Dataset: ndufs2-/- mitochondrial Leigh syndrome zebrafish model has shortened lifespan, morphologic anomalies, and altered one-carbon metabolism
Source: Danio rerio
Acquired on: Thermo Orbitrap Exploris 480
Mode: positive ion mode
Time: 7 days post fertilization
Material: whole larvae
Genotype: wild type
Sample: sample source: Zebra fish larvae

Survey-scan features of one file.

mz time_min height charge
188.036 7.23 9.9e4 -
396.019 7.23 7.6e4 -
260.161 7.23 6.9e4 -
306.160 7.23 6.5e4 -
117.114 7.25 3.0e5 -
147.023 7.25 2.6e5 -
112.896 7.25 1.3e5 -
319.151 7.25 1.1e5 -
784.365 7.25 9.9e4 3
406.213 7.25 9.1e4 -
1090.859 7.25 7.3e4 -
198.098 7.25 6.5e4 -
156.041 7.27 5.5e5 -
150.113 7.27 3.1e5 -
247.129 7.27 1.6e5 -
96.922 7.27 1.5e5 -
467.267 7.27 1.0e5 -
80.948 7.27 9.2e4 -
859.392 7.27 8.8e4 2
176.165 7.30 7.1e5 1
153.090 7.30 3.7e5 -
213.099 7.30 2.7e5 -
252.145 7.30 2.3e5 -
162.076 7.30 2.3e5 -
303.167 7.30 2.2e5 -
204.123 7.30 2.1e5 -
124.087 7.30 1.7e5 -
584.357 7.30 1.3e5 -
155.088 7.30 1.1e5 -
170.097 7.30 8.4e4 -
230.141 7.30 8.2e4 -
246.111 7.32 1.3e6 -
267.096 7.32 5.4e5 -
176.041 7.32 4.4e5 -
283.070 7.32 4.2e5 -
192.015 7.32 3.8e5 -
186.100 7.32 2.5e5 -
735.350 7.32 2.4e5 2
374.174 7.32 2.3e5 -
449.200 7.32 1.2e5 -
686.201 7.34 1.7e5 -
165.114 7.34 1.5e5 -
245.110 7.37 1.5e6 -
376.184 7.37 9.5e5 -
262.129 7.37 7.7e5 -
285.129 7.39 1.4e6 -
249.156 7.39 9.8e5 -
247.058 7.39 6.5e5 -
651.320 7.42 5.4e5 -
227.103 7.42 5.2e5 -
678.337 7.42 3.8e5 -
526.284 7.42 3.3e5 -
955.455 7.42 3.2e5 -
1087.023 7.42 2.2e5 -
259.108 7.42 1.7e5 -
656.355 7.44 1.1e6 -
787.426 7.44 9.8e5 -
88.087 7.44 7.0e5 -
1049.566 7.44 5.2e5 -
824.384 7.44 3.9e5 1
182.048 7.44 3.7e5 -
343.165 7.44 3.7e5 -
87.079 7.44 3.5e5 -
547.268 7.44 2.7e5 -
432.172 7.44 2.2e5 -
241.130 7.46 1.1e6 -
136.048 7.46 1.0e6 -
191.103 7.46 5.4e5 -
416.199 7.46 5.4e5 -
115.050 7.46 4.0e5 -
852.960 7.46 3.3e5 -
115.063 7.46 2.4e5 -
123.078 7.49 1.4e6 -
148.078 7.49 9.4e5 -
226.776 7.49 5.4e5 -
184.074 7.49 4.9e5 -
251.141 7.49 3.5e5 -
280.093 7.51 1.1e6 -
156.080 7.51 8.0e5 -
296.067 7.51 5.9e5 -
230.096 7.51 4.9e5 -
129.066 7.51 4.4e5 -
513.127 7.51 4.3e5 -
810.898 7.51 3.5e5 -
248.113 7.51 2.0e5 -
498.136 7.51 2.0e5 -
156.079 7.53 1.4e6 -
367.067 7.53 1.4e6 1
102.055 7.53 9.5e5 -
276.192 7.53 7.0e5 -
368.065 7.53 4.3e5 -
157.050 7.53 4.0e5 -
95.061 7.53 3.2e5 -
940.470 7.56 1.3e6 2
276.085 7.56 8.4e5 -
91.058 7.56 6.4e5 -
287.147 7.56 3.8e5 -
136.022 7.56 2.0e5 -
206.066 7.58 8.2e5 -
187.061 7.58 8.0e5 -
1061.060 7.58 6.5e5 2
214.130 7.58 5.4e5 -
305.135 7.58 5.2e5 -
146.081 7.58 4.6e5 -
810.397 7.58 4.2e5 -
876.422 7.58 3.7e5 2
302.135 7.58 3.6e5 -
169.050 7.58 3.0e5 -
217.130 7.58 2.6e5 -
332.096 7.58 2.4e5 -
170.093 7.58 2.0e5 -
333.135 7.58 1.7e5 -
138.066 7.58 1.3e5 -
334.131 7.61 6.7e5 -
531.122 7.61 5.4e5 -
417.121 7.61 4.8e5 -
627.315 7.61 4.7e5 3
215.070 7.61 3.8e5 -
781.152 7.61 3.1e5 -
882.167 7.61 3.0e5 -
656.136 7.61 2.9e5 -
150.059 7.61 2.3e5 -
203.103 7.61 1.9e5 -
112.087 7.61 1.5e5 -
151.076 7.61 1.5e5 -
622.141 7.63 1.5e6 1
497.126 7.63 1.5e6 -
292.103 7.63 8.3e5 -
163.978 7.63 6.1e5 -
872.171 7.63 6.0e5 -
507.122 7.63 5.7e5 -
92.017 7.63 5.3e5 -
316.157 7.63 3.9e5 -
247.096 7.63 3.6e5 -
632.136 7.63 3.3e5 -
874.167 7.63 2.2e5 -
108.056 7.63 2.2e5 -
1164.098 7.63 1.9e5 -
1002.977 7.63 1.5e5 2
235.042 7.65 1.3e6 -
485.072 7.65 9.4e5 -
610.087 7.65 8.0e5 -
747.156 7.65 7.7e5 -
997.186 7.65 7.3e5 -
735.102 7.65 5.8e5 -
97.040 7.65 2.4e5 -
499.122 7.65 2.3e5 -
660.810 7.65 2.2e5 -
1122.201 7.65 2.0e5 -
1123.567 7.65 2.0e5 -
337.012 7.65 1.9e5 -
1132.197 7.65 1.9e5 -
1144.169 7.65 1.9e5 -
876.112 7.68 1.2e6 -
523.049 7.68 1.1e6 -
503.063 7.68 9.3e5 -
628.078 7.68 8.8e5 -
167.049 7.68 8.4e5 -
398.034 7.68 7.9e5 -
108.012 7.68 7.2e5 -
708.377 7.68 6.7e5 -
127.019 7.68 6.4e5 -
185.059 7.68 5.3e5 -
539.023 7.68 5.3e5 -
252.037 7.68 4.4e5 -
111.055 7.68 3.7e5 -
789.053 7.68 3.3e5 -
1039.083 7.68 2.9e5 -
160.108 7.68 2.9e5 -
525.045 7.68 2.3e5 -
252.034 7.68 2.2e5 -
757.151 7.68 2.1e5 -
164.092 7.68 1.4e5 -
159.113 7.68 1.3e5 -
1124.068 7.68 1.1e5 -
647.136 7.70 1.1e6 -
707.708 7.70 1.1e6 3
772.151 7.70 9.4e5 -
897.166 7.70 9.2e5 -
1023.109 7.70 5.9e5 1
265.086 7.70 4.6e5 -
1148.124 7.70 2.3e5 -
914.068 7.70 1.7e5 -
1041.078 7.70 1.2e5 -
247.129 7.70 1.1e5 -
189.124 7.73 7.7e5 -
708.711 7.73 3.1e5 -
260.172 7.73 2.7e5 -
161.092 7.73 2.1e5 -
1164.178 7.73 2.1e5 -
304.162 7.73 1.4e5 -
251.124 7.73 1.3e5 -
884.960 7.73 1.1e5 -
87.044 7.75 1.1e6 -
914.148 7.75 7.1e5 1
930.422 7.75 7.0e5 2
789.132 7.75 5.6e5 -
1039.162 7.75 4.0e5 -
129.066 7.75 3.5e5 -
201.016 7.75 3.0e5 -
